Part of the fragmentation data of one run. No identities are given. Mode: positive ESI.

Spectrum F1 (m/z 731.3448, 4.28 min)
193.0861 : 4
207.0693 : 6
221.0806 : 21
222.0926 : 4
347.0776 : 9
421.1372 : 5
569.2913 : 10
570.3021 : 6
729.3286 : 6
731.3477 : 100

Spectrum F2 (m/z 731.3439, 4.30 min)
137.0565 : 6
207.0659 : 9
221.0807 : 12
269.1708 : 8
332.0566 : 6
347.0721 : 9
374.1602 : 5
383.1457 : 7
569.3022 : 11
731.3476 : 100

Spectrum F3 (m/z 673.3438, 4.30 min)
85.0239 : 23
89.0583 : 25
137.1267 : 19
349.2031 : 21
359.1459 : 19
391.3105 : 89
395.1746 : 29
409.3144 : 100
568.9468 : 20
673.3500 : 32

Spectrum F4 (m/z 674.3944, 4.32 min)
97.0968 : 13
155.0832 : 19
291.1591 : 13
391.2143 : 19
391.3108 : 80
392.3160 : 20
409.3145 : 100
410.3234 : 24
431.3055 : 28
635.3991 : 13

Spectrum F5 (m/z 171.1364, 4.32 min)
83.0812 : 10
93.0680 : 8
94.1137 : 13
95.0809 : 14
135.1136 : 7
149.9597 : 7
150.0138 : 16
153.1267 : 30
167.0859 : 13
171.1365 : 100

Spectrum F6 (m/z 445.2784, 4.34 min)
103.0324 : 3
148.0797 : 2
301.1255 : 2
328.0768 : 2
425.3105 : 5
426.3083 : 4
430.1567 : 2
442.3446 : 2
443.2632 : 7
445.2795 : 100

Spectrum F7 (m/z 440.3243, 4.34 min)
115.0734 : 27
117.0879 : 38
175.1320 : 57
233.1740 : 42
285.1165 : 10
289.2022 : 21
291.2220 : 20
405.2822 : 16
425.3124 : 23
440.3191 : 100

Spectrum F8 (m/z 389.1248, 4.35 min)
313.0719 : 6
316.0518 : 4
331.0831 : 5
341.0749 : 4
345.1277 : 3
356.0867 : 5
359.0772 : 22
373.0981 : 9
374.0983 : 5
389.1251 : 100

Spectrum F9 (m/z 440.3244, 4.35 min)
115.0711 : 42
117.0880 : 62
173.1175 : 10
175.1303 : 57
231.1598 : 23
233.1756 : 37
291.2175 : 21
423.2932 : 14
425.3136 : 27
440.3254 : 100

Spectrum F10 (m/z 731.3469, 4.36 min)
167.0715 : 4
207.0558 : 8
270.1792 : 5
393.2425 : 7
569.2979 : 10
728.3499 : 6
729.3042 : 4
729.3392 : 4
729.4623 : 5
731.3490 : 100

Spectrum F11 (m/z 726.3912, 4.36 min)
175.0741 : 11
269.1742 : 45
367.2494 : 16
419.1466 : 14
637.3802 : 29
679.3867 : 93
680.3951 : 30
681.3997 : 11
723.3807 : 100
724.3787 : 51

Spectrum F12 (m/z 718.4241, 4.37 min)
133.0834 : 56
283.1760 : 30
435.3357 : 100
436.3362 : 24
453.3427 : 98
454.3542 : 45
457.3136 : 34
637.3804 : 24
679.3911 : 79
718.4284 : 64

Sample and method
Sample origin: Citrus sinensis
MS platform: maXis 4G
Sample: material: leaf; extract: ethanol (100%)
Project: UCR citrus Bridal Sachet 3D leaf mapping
